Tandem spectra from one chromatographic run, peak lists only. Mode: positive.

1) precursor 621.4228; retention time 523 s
122.0944 -- 11
133.1042 -- 9
147.0432 -- 9
163.1576 -- 11
227.0968 -- 14
240.9555 -- 11
256.1158 -- 9
309.2631 -- 11
312.1294 -- 10
313.1782 -- 9
378.2589 -- 9
399.1214 -- 9
399.1532 -- 10
484.4449 -- 9
505.4550 -- 11
564.2991 -- 9
579.3007 -- 11
581.4344 -- 9
597.3609 -- 11
604.4307 -- 12
619.4006 -- 18
621.4138 -- 100

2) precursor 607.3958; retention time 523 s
122.0944 -- 25
124.1195 -- 31
147.0674 -- 26
162.1397 -- 35
198.9675 -- 26
199.0995 -- 30
274.8250 -- 28
374.8485 -- 26
383.1389 -- 31
384.1408 -- 34
440.2516 -- 32
443.3307 -- 29
496.2650 -- 26
513.3975 -- 32
534.3709 -- 27
538.3398 -- 29
551.3482 -- 25
565.4487 -- 33
604.8981 -- 31
605.4108 -- 100
605.8947 -- 31
607.3957 -- 27

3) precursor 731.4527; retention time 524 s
215.1493 -- 5
328.0819 -- 3
391.2043 -- 3
439.1945 -- 6
495.2651 -- 6
615.3527 -- 4
619.3191 -- 6
640.4435 -- 4
647.4410 -- 5
648.4373 -- 4
675.3636 -- 5
685.4402 -- 8
686.4349 -- 71
687.4401 -- 100
687.7377 -- 4
688.4393 -- 28
689.4518 -- 5
704.4650 -- 4
705.4464 -- 3
725.5009 -- 4
728.4698 -- 7
728.9798 -- 4

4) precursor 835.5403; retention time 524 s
171.1481 -- 20
172.0740 -- 21
172.1111 -- 67
172.9565 -- 19
173.0770 -- 73
173.1622 -- 16
174.0784 -- 17
174.1627 -- 21
175.0332 -- 17
175.1219 -- 100
176.1110 -- 19
176.1428 -- 57
178.1556 -- 20
226.9378 -- 16
243.1697 -- 16
463.2893 -- 18
664.4597 -- 17
668.6066 -- 17
685.4345 -- 27
686.4417 -- 25
781.2427 -- 17
798.2073 -- 19

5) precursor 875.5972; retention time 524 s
70.8897 -- 13
117.9103 -- 12
131.0774 -- 14
169.1274 -- 13
184.1003 -- 13
211.1219 -- 28
212.1151 -- 12
212.1406 -- 18
213.1035 -- 22
213.1379 -- 100
214.1544 -- 60
215.1214 -- 25
215.1550 -- 36
217.1026 -- 40
219.1264 -- 13
283.1795 -- 14
454.8030 -- 11
551.3482 -- 11
685.4307 -- 19
771.5540 -- 11
853.0114 -- 11
853.2498 -- 11

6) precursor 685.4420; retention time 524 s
683.4270 -- 1
685.4356 -- 100

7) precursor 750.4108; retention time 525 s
315.0529 -- 3
331.1481 -- 5
388.2117 -- 3
451.1219 -- 3
487.1732 -- 4
631.4280 -- 4
632.4285 -- 4
653.3199 -- 7
656.3271 -- 3
677.2985 -- 3
685.4377 -- 14
686.4365 -- 4
693.3511 -- 21
694.3476 -- 12
695.3528 -- 7
696.3618 -- 4
697.3588 -- 4
709.3790 -- 100
710.3834 -- 46
711.3787 -- 51
712.3802 -- 15
713.3835 -- 6

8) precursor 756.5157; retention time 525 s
93.0549 -- 12
94.0639 -- 67
293.1295 -- 13
423.2873 -- 12
425.2921 -- 13
495.2615 -- 15
496.2687 -- 12
517.0118 -- 13
524.2054 -- 12
551.3561 -- 14
655.3280 -- 17
656.3198 -- 13
685.0992 -- 12
685.4391 -- 71
686.4316 -- 36
696.3527 -- 23
711.3867 -- 39
712.3772 -- 100
713.2759 -- 12
713.3840 -- 38
734.7460 -- 12
753.0185 -- 13

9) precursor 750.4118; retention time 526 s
265.1936 -- 2
331.1486 -- 3
333.0645 -- 6
335.0558 -- 2
387.2115 -- 3
521.2269 -- 2
522.2161 -- 3
631.4282 -- 3
632.4155 -- 3
653.3144 -- 4
654.3259 -- 3
685.4340 -- 5
686.4390 -- 4
693.3486 -- 19
694.3522 -- 11
695.3476 -- 9
696.3459 -- 7
709.3777 -- 100
710.3808 -- 55
711.3791 -- 40
712.3808 -- 20
713.3782 -- 2

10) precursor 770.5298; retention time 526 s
90.1026 -- 11
93.0626 -- 9
107.0711 -- 9
108.0798 -- 100
109.0770 -- 29
110.0596 -- 8
148.1193 -- 8
175.9588 -- 9
226.9649 -- 8
246.1023 -- 9
315.9531 -- 9
399.1892 -- 9
439.2048 -- 15
461.9495 -- 9
495.2758 -- 11
549.1121 -- 10
607.3874 -- 10
633.3913 -- 9
685.4152 -- 12
687.4510 -- 12
694.3202 -- 9
734.8326 -- 10

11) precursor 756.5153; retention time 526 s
94.0630 -- 38
179.0854 -- 9
189.1612 -- 9
214.1638 -- 9
313.8973 -- 9
388.2133 -- 12
426.3355 -- 11
463.2981 -- 10
527.6885 -- 9
551.3345 -- 10
632.4417 -- 10
655.3096 -- 11
685.4321 -- 9
685.8654 -- 12
686.4227 -- 18
687.1901 -- 11
696.3583 -- 34
698.3571 -- 9
711.3774 -- 29
712.3750 -- 100
713.3845 -- 60
714.3919 -- 18

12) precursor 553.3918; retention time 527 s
125.1346 -- 19
157.0980 -- 18
177.1118 -- 21
219.2178 -- 20
263.1846 -- 18
298.3507 -- 34
311.2827 -- 18
313.9361 -- 23
314.1795 -- 20
355.3066 -- 20
441.2032 -- 55
456.3369 -- 19
497.2732 -- 100
498.2803 -- 53
510.4391 -- 21
512.7891 -- 20
550.6309 -- 62
550.6990 -- 19
551.3472 -- 26
551.3799 -- 42
551.4260 -- 23
551.6282 -- 28

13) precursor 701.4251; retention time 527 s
122.0922 -- 19
158.9646 -- 18
175.1360 -- 18
199.0125 -- 25
216.1549 -- 18
226.9499 -- 20
250.8682 -- 20
256.2083 -- 19
297.0753 -- 18
320.1309 -- 20
454.6632 -- 30
480.3140 -- 20
560.3630 -- 18
642.5914 -- 19
645.3586 -- 49
646.3735 -- 21
650.4362 -- 21
664.5729 -- 19
697.7807 -- 20
698.4245 -- 20
699.4601 -- 49
701.4272 -- 100

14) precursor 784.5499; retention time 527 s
68.0856 -- 4
86.0272 -- 4
94.0635 -- 3
99.9481 -- 4
100.8875 -- 3
106.0666 -- 3
107.0749 -- 9
111.0264 -- 4
111.9532 -- 4
122.0958 -- 100
123.0918 -- 18
123.1263 -- 5
124.0862 -- 22
383.1378 -- 9
485.0628 -- 4
495.2633 -- 21
551.3251 -- 8
607.3824 -- 10
609.4117 -- 3
640.4033 -- 4
781.1847 -- 7
782.1818 -- 5

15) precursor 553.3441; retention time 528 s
117.9579 -- 10
128.9509 -- 9
236.0589 -- 9
239.1761 -- 10
259.1477 -- 10
262.7229 -- 9
298.3432 -- 9
313.1783 -- 22
315.1747 -- 10
369.2080 -- 11
385.1574 -- 15
417.2443 -- 11
441.2125 -- 45
442.2086 -- 21
455.5123 -- 10
497.2768 -- 100
498.2815 -- 70
499.2888 -- 13
506.6730 -- 10
550.6254 -- 17
551.3562 -- 28
551.6289 -- 14

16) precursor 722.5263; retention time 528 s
165.0879 -- 3
251.0444 -- 3
274.1688 -- 3
383.1406 -- 4
439.1582 -- 3
439.2013 -- 12
453.3145 -- 3
495.2576 -- 12
496.2672 -- 4
551.3237 -- 6
552.3260 -- 5
557.7180 -- 3
558.6538 -- 3
599.1185 -- 4
607.3916 -- 7
644.0048 -- 3
663.4623 -- 4
683.3922 -- 3
685.4349 -- 100
686.4367 -- 29
706.5144 -- 3
720.4784 -- 3

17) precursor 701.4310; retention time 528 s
129.9859 -- 12
209.1139 -- 9
240.1714 -- 11
243.1511 -- 8
281.0500 -- 14
299.0648 -- 8
308.1196 -- 9
355.0589 -- 8
497.2636 -- 8
498.2585 -- 9
567.8082 -- 8
587.3721 -- 9
587.5168 -- 9
644.5099 -- 8
645.3636 -- 42
646.2595 -- 8
657.4568 -- 8
660.3463 -- 8
696.8712 -- 9
698.4647 -- 9
699.4763 -- 16
701.4285 -- 100

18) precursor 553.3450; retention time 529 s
93.0664 -- 14
95.0818 -- 12
97.0992 -- 14
106.9496 -- 12
186.9366 -- 12
254.8051 -- 13
279.0115 -- 16
298.0090 -- 12
313.1676 -- 16
386.2831 -- 13
416.9840 -- 12
423.0251 -- 13
441.2136 -- 54
442.2524 -- 15
489.1085 -- 14
497.2797 -- 100
498.2776 -- 58
499.2940 -- 17
550.6296 -- 19
551.3559 -- 23
551.4356 -- 17
551.6222 -- 25

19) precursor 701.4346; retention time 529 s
151.1309 -- 8
158.9645 -- 11
168.1374 -- 7
226.9438 -- 7
227.0128 -- 6
261.1444 -- 5
311.1772 -- 6
319.1308 -- 6
356.2112 -- 8
361.1984 -- 7
416.6549 -- 9
477.2781 -- 7
488.2989 -- 6
633.4611 -- 6
645.3719 -- 16
645.4255 -- 8
646.3659 -- 6
647.4034 -- 6
661.4360 -- 6
698.9828 -- 6
699.4513 -- 11
701.4291 -- 100

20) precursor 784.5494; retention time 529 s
69.0764 -- 9
106.0622 -- 16
107.0653 -- 8
108.0798 -- 13
122.0958 -- 100
123.0939 -- 11
124.0826 -- 28
150.1318 -- 8
183.2080 -- 8
439.2022 -- 14
495.2648 -- 10
497.2681 -- 8
551.3207 -- 12
581.3864 -- 8
607.3899 -- 17
626.4323 -- 9
664.4722 -- 10
701.4286 -- 10
735.9873 -- 10
781.1848 -- 18
782.1861 -- 38
782.8680 -- 9

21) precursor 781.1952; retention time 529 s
107.0755 -- 10
116.1190 -- 10
117.1098 -- 10
119.0578 -- 11
122.0940 -- 100
123.0914 -- 16
124.0845 -- 18
137.1042 -- 11
183.0464 -- 10
227.0616 -- 9
345.0343 -- 10
355.0806 -- 13
355.1050 -- 10
358.0709 -- 12
439.1929 -- 17
441.2043 -- 11
551.3295 -- 14
567.3292 -- 12
691.4539 -- 10
779.0275 -- 10
779.5102 -- 22
779.5701 -- 12

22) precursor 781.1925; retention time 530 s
122.0958 -- 67
177.0930 -- 11
214.1402 -- 11
216.9208 -- 12
223.0644 -- 13
254.1953 -- 13
267.9875 -- 11
281.0431 -- 15
285.0063 -- 11
301.0633 -- 18
355.0692 -- 23
356.0680 -- 22
360.0378 -- 14
374.0701 -- 11
431.0990 -- 11
517.9849 -- 13
551.3151 -- 14
737.4778 -- 12
777.5769 -- 11
778.5074 -- 16
779.0106 -- 12
781.1826 -- 100

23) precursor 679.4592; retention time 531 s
149.0921 -- 12
226.9706 -- 13
302.1635 -- 14
343.0706 -- 20
383.1318 -- 13
419.2384 -- 14
419.3077 -- 11
439.1970 -- 20
448.2935 -- 14
455.2005 -- 21
479.9994 -- 13
495.2652 -- 36
511.2562 -- 22
551.3198 -- 25
567.3068 -- 19
607.3798 -- 19
608.0764 -- 14
624.3960 -- 16
675.9601 -- 17
677.4343 -- 17
677.4683 -- 15
679.4578 -- 100

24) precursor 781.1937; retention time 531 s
122.0954 -- 42
223.0631 -- 13
226.0450 -- 13
266.9964 -- 10
267.9943 -- 11
268.9980 -- 12
282.0470 -- 13
283.0415 -- 11
284.9962 -- 9
299.0607 -- 11
301.0582 -- 11
341.0202 -- 11
350.7140 -- 10
355.0672 -- 14
356.0640 -- 16
358.0645 -- 10
359.0307 -- 10
360.0346 -- 11
487.9336 -- 9
779.5192 -- 9
779.5941 -- 11
781.1863 -- 100

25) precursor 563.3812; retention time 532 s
90.9794 -- 27
96.0859 -- 28
101.0595 -- 35
121.0847 -- 34
123.9354 -- 29
158.9617 -- 28
173.0768 -- 31
204.1782 -- 31
226.9542 -- 100
329.1967 -- 28
335.2188 -- 30
342.0938 -- 37
395.1666 -- 33
429.8065 -- 29
445.2771 -- 28
498.2759 -- 37
517.3057 -- 41
521.3602 -- 28
522.3929 -- 39
561.3839 -- 82
561.4819 -- 32
561.5340 -- 35

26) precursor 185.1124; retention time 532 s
99.9659 -- 34
103.0541 -- 17
114.9572 -- 47
115.0522 -- 41
126.9660 -- 38
127.0458 -- 35
128.0550 -- 34
141.0687 -- 34
143.9079 -- 27
144.0775 -- 45
145.0851 -- 39
154.0641 -- 49
155.0561 -- 66
157.0829 -- 28
158.0898 -- 40
165.8892 -- 20
169.0807 -- 26
170.0850 -- 45
172.1145 -- 100
174.0864 -- 42
181.0912 -- 83
185.1124 -- 36

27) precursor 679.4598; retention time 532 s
147.1132 -- 14
162.1244 -- 14
255.9373 -- 15
259.9171 -- 15
383.1368 -- 22
395.8949 -- 16
439.2072 -- 16
455.1985 -- 41
469.2760 -- 21
495.2648 -- 19
496.2659 -- 20
511.2498 -- 22
512.2595 -- 20
551.3199 -- 39
552.3267 -- 16
567.3221 -- 22
569.3645 -- 16
607.3817 -- 19
676.4637 -- 15
677.4453 -- 15
677.9540 -- 16
679.4583 -- 100

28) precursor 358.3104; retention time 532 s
109.0657 -- 6
122.8917 -- 5
142.0871 -- 6
148.1143 -- 6
165.0443 -- 5
189.1144 -- 5
202.1130 -- 4
203.1420 -- 4
212.1345 -- 4
216.1459 -- 5
227.1686 -- 5
230.1451 -- 7
253.1746 -- 5
275.2209 -- 5
303.7850 -- 5
328.2625 -- 7
329.2668 -- 8
333.9045 -- 4
342.2776 -- 36
343.2771 -- 24
344.2780 -- 6
358.3072 -- 100

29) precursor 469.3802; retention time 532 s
129.9836 -- 84
132.0797 -- 75
173.1292 -- 98
175.1437 -- 88
204.0759 -- 93
218.1962 -- 84
222.1181 -- 100
223.1486 -- 75
233.2203 -- 88
260.1995 -- 84
265.1642 -- 77
288.1784 -- 79
292.1452 -- 82
308.2417 -- 75
309.2559 -- 100
311.2964 -- 82
403.1794 -- 82
427.3178 -- 79
429.1878 -- 79
429.3363 -- 81
455.4057 -- 77
467.3220 -- 84

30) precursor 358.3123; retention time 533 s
92.9031 -- 6
121.1000 -- 5
174.0878 -- 5
199.1274 -- 7
216.1341 -- 6
230.1518 -- 12
244.1667 -- 6
245.1724 -- 9
258.1710 -- 5
258.1982 -- 6
259.1919 -- 5
272.2209 -- 5
277.3182 -- 7
286.2253 -- 5
326.1736 -- 5
328.0779 -- 7
328.2542 -- 9
342.2751 -- 65
343.2828 -- 33
343.8408 -- 5
344.2842 -- 7
358.3077 -- 100

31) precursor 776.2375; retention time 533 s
147.0669 -- 20
149.0434 -- 21
223.0609 -- 44
224.0619 -- 22
225.0391 -- 32
267.0045 -- 16
281.0507 -- 46
285.0080 -- 26
299.0616 -- 52
300.0561 -- 19
341.0154 -- 23
355.0684 -- 100
356.0702 -- 65
357.0744 -- 18
358.0693 -- 17
359.0251 -- 46
360.0237 -- 20
361.0259 -- 19
373.0967 -- 19
415.0296 -- 21
429.0942 -- 29
773.3633 -- 17

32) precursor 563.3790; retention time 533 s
96.0858 -- 10
114.0944 -- 9
145.1209 -- 12
158.9612 -- 17
197.9859 -- 9
199.0291 -- 10
212.1061 -- 12
263.2746 -- 9
310.2541 -- 10
327.3465 -- 10
339.2538 -- 9
351.2321 -- 10
375.4649 -- 10
481.4743 -- 9
485.3954 -- 10
521.3419 -- 9
521.3668 -- 14
525.4191 -- 9
561.3466 -- 21
561.3975 -- 33
561.5148 -- 12
563.3764 -- 100

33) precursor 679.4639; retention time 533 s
111.0891 -- 22
133.0788 -- 21
147.1161 -- 19
241.2087 -- 20
249.0238 -- 19
304.3054 -- 19
343.0735 -- 19
381.1479 -- 20
383.1423 -- 36
399.1313 -- 22
411.8337 -- 26
439.1988 -- 22
495.2618 -- 44
496.2628 -- 22
551.3262 -- 82
569.3025 -- 23
590.1870 -- 20
663.4282 -- 23
676.4387 -- 44
677.4319 -- 28
677.4552 -- 19
679.4594 -- 100

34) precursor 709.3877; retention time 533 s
54.9560 -- 29
91.9998 -- 24
121.9051 -- 24
122.0938 -- 100
123.0889 -- 47
124.0927 -- 24
158.9643 -- 28
246.9270 -- 28
261.7138 -- 31
355.3511 -- 26
368.1117 -- 34
384.2746 -- 28
413.2244 -- 28
461.2261 -- 24
594.8624 -- 26
642.3922 -- 27
669.4351 -- 67
670.4391 -- 48
705.4399 -- 28
707.4166 -- 34
707.4541 -- 75
707.7997 -- 38

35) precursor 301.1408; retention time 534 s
109.0656 -- 33
148.0682 -- 30
153.1168 -- 52
159.0848 -- 27
160.1158 -- 23
172.1068 -- 42
182.0959 -- 62
184.1088 -- 27
184.8901 -- 31
185.1176 -- 55
196.0219 -- 30
199.1330 -- 40
200.0975 -- 36
212.2362 -- 100
219.0436 -- 32
238.1580 -- 24
241.1561 -- 29
246.2237 -- 30
252.1557 -- 28
270.1821 -- 27
298.3558 -- 25
299.2203 -- 25

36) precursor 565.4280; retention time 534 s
122.0965 -- 9
129.9824 -- 7
156.8236 -- 10
158.9631 -- 7
206.1740 -- 9
223.1487 -- 7
226.9572 -- 17
323.0326 -- 8
330.8239 -- 7
340.1382 -- 7
343.2177 -- 7
369.2050 -- 7
406.9170 -- 7
499.3920 -- 7
525.4091 -- 7
525.4547 -- 7
528.2919 -- 8
550.4232 -- 8
559.7362 -- 7
563.1365 -- 7
563.3750 -- 100
563.8547 -- 7

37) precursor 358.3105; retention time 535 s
102.0926 -- 26
109.0678 -- 19
146.0962 -- 25
212.1324 -- 21
216.0992 -- 22
229.1741 -- 26
236.8546 -- 18
249.8319 -- 26
268.3012 -- 32
272.1029 -- 27
277.1296 -- 21
313.2451 -- 19
327.1380 -- 25
330.2666 -- 21
337.3907 -- 29
342.2486 -- 26
342.2867 -- 58
343.3615 -- 19
344.2953 -- 20
352.1469 -- 27
356.3577 -- 25
358.3081 -- 100

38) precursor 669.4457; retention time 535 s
107.9627 -- 12
115.0704 -- 13
158.9653 -- 15
184.8903 -- 18
224.0923 -- 14
226.9481 -- 15
244.9233 -- 14
275.1253 -- 13
279.1612 -- 13
289.1424 -- 12
298.2083 -- 11
389.2187 -- 11
404.8319 -- 13
408.4321 -- 13
445.2773 -- 11
449.8418 -- 14
481.2914 -- 12
540.3274 -- 13
557.5016 -- 16
667.3952 -- 13
667.4430 -- 24
669.4424 -- 100

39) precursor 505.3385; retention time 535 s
109.0948 -- 13
119.0912 -- 13
133.0973 -- 10
158.9670 -- 9
184.8891 -- 10
233.2325 -- 11
242.1929 -- 10
248.1673 -- 9
252.1054 -- 14
252.8707 -- 11
286.9635 -- 11
313.2205 -- 9
343.2914 -- 9
357.3503 -- 14
401.4167 -- 12
447.2325 -- 10
467.3524 -- 12
502.3392 -- 11
502.3980 -- 10
503.3080 -- 14
503.3516 -- 11
505.3345 -- 100

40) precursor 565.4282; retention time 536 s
157.8172 -- 17
158.8993 -- 13
226.9512 -- 44
252.8771 -- 13
274.1655 -- 14
276.1564 -- 13
291.0544 -- 13
315.0161 -- 15
363.2763 -- 16
414.6625 -- 19
416.2244 -- 13
509.3512 -- 14
510.3265 -- 14
525.4064 -- 17
525.4594 -- 13
532.9318 -- 16
536.3006 -- 13
562.3445 -- 14
563.3775 -- 100
563.5158 -- 28
563.8571 -- 15
565.4218 -- 39

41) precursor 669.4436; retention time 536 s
147.1205 -- 15
158.9670 -- 15
175.1280 -- 13
223.1458 -- 15
226.9517 -- 38
306.1453 -- 13
311.2950 -- 22
349.8909 -- 15
385.2160 -- 13
443.3433 -- 16
496.3322 -- 13
530.3799 -- 13
609.4421 -- 15
614.4150 -- 15
619.8937 -- 13
631.2439 -- 14
666.3744 -- 14
666.4625 -- 15
667.1252 -- 15
667.4188 -- 19
667.7891 -- 15
669.4437 -- 100

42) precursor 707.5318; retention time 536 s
86.0641 -- 7
106.0619 -- 7
119.0847 -- 7
122.0945 -- 100
123.0618 -- 6
123.0936 -- 24
172.1172 -- 9
221.9759 -- 7
255.2979 -- 6
362.1841 -- 11
363.1796 -- 6
418.2436 -- 18
418.2708 -- 6
474.3039 -- 9
475.3042 -- 18
488.6685 -- 6
493.3170 -- 7
530.3754 -- 17
586.4312 -- 15
587.4370 -- 14
669.4372 -- 23
705.4719 -- 15

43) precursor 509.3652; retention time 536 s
61.0728 -- 26
129.9882 -- 32
141.8335 -- 27
150.0903 -- 25
186.0885 -- 26
190.8649 -- 35
199.1220 -- 27
210.1398 -- 28
230.1182 -- 28
241.0915 -- 25
271.2435 -- 25
318.7888 -- 27
340.2668 -- 25
348.1396 -- 25
381.1950 -- 27
418.2735 -- 26
459.4203 -- 35
464.3224 -- 28
467.3897 -- 26
506.3371 -- 100
507.3253 -- 68
509.3677 -- 65

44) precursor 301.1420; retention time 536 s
137.0366 -- 40
157.0855 -- 46
160.0908 -- 41
171.0941 -- 55
173.1083 -- 45
174.0944 -- 45
179.0267 -- 38
181.0458 -- 77
184.1094 -- 44
192.0023 -- 46
196.1113 -- 37
198.1265 -- 41
202.1527 -- 43
212.2354 -- 100
213.1135 -- 55
216.1109 -- 45
224.1460 -- 40
240.1653 -- 50
255.1643 -- 44
284.1480 -- 44
286.1179 -- 44
299.2266 -- 42

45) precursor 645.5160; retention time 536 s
122.0966 -- 5
155.0713 -- 5
199.1080 -- 4
252.8771 -- 5
265.9590 -- 5
280.1331 -- 4
385.2316 -- 5
411.7615 -- 5
430.1412 -- 4
479.2624 -- 5
480.2702 -- 5
517.3694 -- 4
535.3273 -- 7
536.3282 -- 11
593.4077 -- 7
605.3589 -- 4
607.3533 -- 5
607.3816 -- 5
608.4182 -- 100
609.4161 -- 14
613.7245 -- 4
643.4354 -- 7

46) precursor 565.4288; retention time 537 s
108.0061 -- 14
153.0578 -- 15
156.8759 -- 13
158.9646 -- 19
179.0853 -- 14
211.0872 -- 12
221.1285 -- 11
226.9481 -- 25
227.1147 -- 10
237.1059 -- 11
259.1124 -- 16
477.4390 -- 12
490.7208 -- 13
511.3745 -- 14
525.4058 -- 17
529.1522 -- 12
529.3583 -- 11
540.6281 -- 12
562.3839 -- 17
562.4943 -- 12
563.3690 -- 100
563.8641 -- 13

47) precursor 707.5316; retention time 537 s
107.0711 -- 10
122.0956 -- 100
123.0983 -- 14
191.8809 -- 6
227.2029 -- 9
307.2257 -- 5
362.1907 -- 6
418.2468 -- 7
429.2746 -- 5
474.3110 -- 13
475.3056 -- 6
475.3249 -- 5
487.9734 -- 5
530.3691 -- 8
586.4204 -- 5
587.4354 -- 5
629.7394 -- 6
669.4348 -- 14
670.4521 -- 6
704.4365 -- 7
705.4798 -- 6
705.7838 -- 5

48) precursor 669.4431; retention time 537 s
158.9665 -- 21
193.1153 -- 10
226.9528 -- 11
228.9451 -- 11
243.9369 -- 11
245.1913 -- 11
292.1147 -- 10
305.2787 -- 10
311.3018 -- 11
446.2943 -- 11
487.9646 -- 11
527.4824 -- 10
535.3789 -- 10
607.3996 -- 11
620.3941 -- 12
633.4009 -- 11
643.4136 -- 13
666.6008 -- 12
666.7395 -- 12
667.5055 -- 10
667.7652 -- 10
669.4365 -- 100

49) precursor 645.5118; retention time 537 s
98.1356 -- 4
105.0687 -- 4
130.0313 -- 4
213.1425 -- 3
216.9251 -- 3
226.9857 -- 3
240.9570 -- 5
291.1176 -- 6
385.2305 -- 6
423.2142 -- 4
474.3154 -- 7
479.2725 -- 7
480.2614 -- 6
535.3350 -- 12
536.3332 -- 5
587.4828 -- 3
591.4020 -- 8
608.2731 -- 3
608.3259 -- 4
608.4157 -- 100
608.5500 -- 4
609.4195 -- 19

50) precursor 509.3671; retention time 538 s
127.0301 -- 37
128.9554 -- 58
129.9859 -- 39
158.1074 -- 50
171.0300 -- 46
215.1756 -- 34
251.1708 -- 40
327.2316 -- 34
330.8565 -- 38
341.3102 -- 40
361.9516 -- 34
376.3953 -- 41
382.2955 -- 44
397.3617 -- 36
406.7925 -- 36
409.1645 -- 41
422.3458 -- 39
465.3092 -- 54
467.3317 -- 40
469.3648 -- 37
493.3861 -- 34
507.3210 -- 100

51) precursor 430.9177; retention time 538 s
84.0358 -- 100
126.1433 -- 35
158.0598 -- 43
158.9585 -- 86
184.1143 -- 47
184.8845 -- 46
194.7701 -- 40
226.9564 -- 56
239.1145 -- 38
253.1050 -- 39
258.1776 -- 34
309.0811 -- 49
309.2770 -- 41
314.1793 -- 46
349.2768 -- 44
375.2339 -- 38
383.3586 -- 43
428.2648 -- 52
428.3814 -- 76
428.4172 -- 38
429.3152 -- 76
429.3784 -- 44

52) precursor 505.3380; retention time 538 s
125.1260 -- 19
158.9645 -- 20
164.1455 -- 22
167.9955 -- 20
171.0769 -- 24
204.1015 -- 19
209.0332 -- 21
244.2074 -- 19
254.1479 -- 19
261.2602 -- 25
301.2786 -- 19
324.1353 -- 22
333.1594 -- 20
419.3773 -- 19
465.3075 -- 19
468.3410 -- 21
469.3538 -- 29
490.2492 -- 21
503.2837 -- 23
503.3323 -- 22
503.4254 -- 28
505.3308 -- 100

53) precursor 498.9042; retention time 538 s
90.9808 -- 51
120.9862 -- 37
158.9633 -- 100
184.8844 -- 35
193.0766 -- 39
197.9832 -- 37
229.0837 -- 38
235.1240 -- 39
254.2684 -- 58
275.2640 -- 44
277.1528 -- 55
317.2278 -- 35
354.3203 -- 35
361.2665 -- 39
378.7816 -- 37
449.4070 -- 47
455.3368 -- 74
492.9942 -- 38
496.5012 -- 50
496.8332 -- 36
497.3489 -- 38
497.3897 -- 38

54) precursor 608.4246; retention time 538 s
106.0602 -- 1
149.0422 -- 1
150.0401 -- 1
221.0832 -- 2
223.0685 -- 1
225.0367 -- 1
226.9527 -- 1
239.0910 -- 2
281.0526 -- 2
285.0082 -- 1
286.0080 -- 1
301.0714 -- 1
307.7108 -- 1
355.0705 -- 3
356.0645 -- 1
400.9792 -- 1
419.0060 -- 1
420.1154 -- 1
605.4142 -- 1
606.3866 -- 1
606.4459 -- 1
608.4180 -- 100

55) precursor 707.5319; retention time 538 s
106.0653 -- 5
107.0729 -- 5
122.0951 -- 100
123.0952 -- 14
124.0706 -- 5
223.0982 -- 4
226.9527 -- 4
358.0580 -- 5
418.2461 -- 22
474.3085 -- 21
495.2831 -- 5
530.3726 -- 17
535.3240 -- 6
577.3763 -- 5
586.4299 -- 10
587.4245 -- 6
643.9287 -- 4
661.4512 -- 5
669.4329 -- 16
670.4459 -- 12
705.4720 -- 6
705.4795 -- 12

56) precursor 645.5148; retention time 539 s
140.8986 -- 3
201.1098 -- 3
240.9559 -- 2
242.9615 -- 4
362.1957 -- 4
418.2399 -- 5
423.2208 -- 2
479.2625 -- 4
480.2713 -- 3
531.3680 -- 4
535.3304 -- 12
536.3311 -- 5
551.4415 -- 2
591.3890 -- 3
595.6739 -- 3
605.3556 -- 3
605.5272 -- 3
608.0740 -- 4
608.4184 -- 100
608.5092 -- 3
609.4180 -- 17
643.8530 -- 2

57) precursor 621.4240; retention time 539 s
197.9944 -- 69
271.0749 -- 97
335.0623 -- 83
363.1743 -- 71
383.8186 -- 61
455.2148 -- 57
507.0985 -- 79
523.2371 -- 58
564.3841 -- 58
577.0320 -- 60
579.3232 -- 60
579.4325 -- 74
581.4823 -- 62
593.4172 -- 61
597.4835 -- 57
617.9227 -- 60
618.4417 -- 100
619.1899 -- 65
619.3624 -- 65
619.4113 -- 74
619.7448 -- 62
619.8762 -- 93

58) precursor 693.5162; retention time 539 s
108.0791 -- 100
109.0761 -- 18
109.0948 -- 20
128.9599 -- 21
226.9466 -- 33
228.9782 -- 23
230.0849 -- 20
353.9458 -- 18
399.1332 -- 19
399.2367 -- 21
428.3184 -- 22
474.3055 -- 21
475.2958 -- 19
479.2586 -- 20
535.3130 -- 21
586.4492 -- 30
600.1125 -- 21
633.3809 -- 19
634.3250 -- 30
635.3141 -- 19
679.4632 -- 22
690.4336 -- 19

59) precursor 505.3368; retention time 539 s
94.9247 -- 26
128.8447 -- 26
139.1134 -- 27
149.1286 -- 25
157.0605 -- 35
158.9601 -- 30
159.1151 -- 26
184.8908 -- 100
194.0180 -- 28
224.1399 -- 28
231.1368 -- 30
249.1340 -- 28
301.1335 -- 30
356.7523 -- 26
364.2993 -- 25
378.2162 -- 33
418.2774 -- 27
465.2981 -- 30
473.2643 -- 26
501.4400 -- 28
503.3181 -- 48
503.4095 -- 46

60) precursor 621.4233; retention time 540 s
107.0813 -- 12
158.9644 -- 12
159.8968 -- 12
164.0970 -- 13
197.0461 -- 11
209.2548 -- 15
226.9478 -- 18
227.1956 -- 11
242.9492 -- 26
253.0637 -- 13
271.1515 -- 14
286.1345 -- 12
316.0447 -- 22
317.0516 -- 16
333.0629 -- 20
337.0616 -- 12
521.2285 -- 14
523.2117 -- 12
618.3629 -- 12
618.4103 -- 12
619.3954 -- 13
621.4167 -- 100

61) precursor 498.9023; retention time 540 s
90.9699 -- 38
133.1018 -- 39
158.9587 -- 100
181.1153 -- 41
184.8943 -- 68
201.1548 -- 43
210.9685 -- 52
226.9533 -- 42
229.0806 -- 43
246.2176 -- 38
251.1738 -- 39
279.1976 -- 39
286.1715 -- 38
325.2882 -- 41
337.1529 -- 49
409.2690 -- 42
416.9960 -- 49
459.2877 -- 39
496.3555 -- 41
496.4666 -- 51
496.5003 -- 56
497.3651 -- 61

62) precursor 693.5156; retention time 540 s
108.0792 -- 100
109.0844 -- 33
194.0928 -- 26
226.9467 -- 58
250.9562 -- 24
264.9146 -- 24
350.2407 -- 24
422.8530 -- 22
423.2009 -- 22
503.4207 -- 23
530.3758 -- 30
586.4243 -- 23
608.3923 -- 27
633.3054 -- 24
634.3326 -- 25
635.3243 -- 22
651.3707 -- 23
659.6912 -- 24
673.4372 -- 25
680.6619 -- 24
690.5152 -- 35
691.4543 -- 55

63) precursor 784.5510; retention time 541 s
122.0959 -- 100
124.0861 -- 15
159.9723 -- 12
184.8902 -- 13
198.1316 -- 12
200.1061 -- 13
200.1419 -- 13
203.1471 -- 14
226.9511 -- 20
237.0291 -- 12
242.9173 -- 12
282.9516 -- 12
375.7891 -- 15
439.9381 -- 14
505.2981 -- 14
514.7827 -- 14
551.3324 -- 12
609.4023 -- 17
691.4849 -- 13
742.4917 -- 13
761.0518 -- 13
781.0295 -- 13

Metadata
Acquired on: maXis
Extract: methanol
Run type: standard
Dose: 10 µM
Dataset: NIH Pharmacologically Active Library
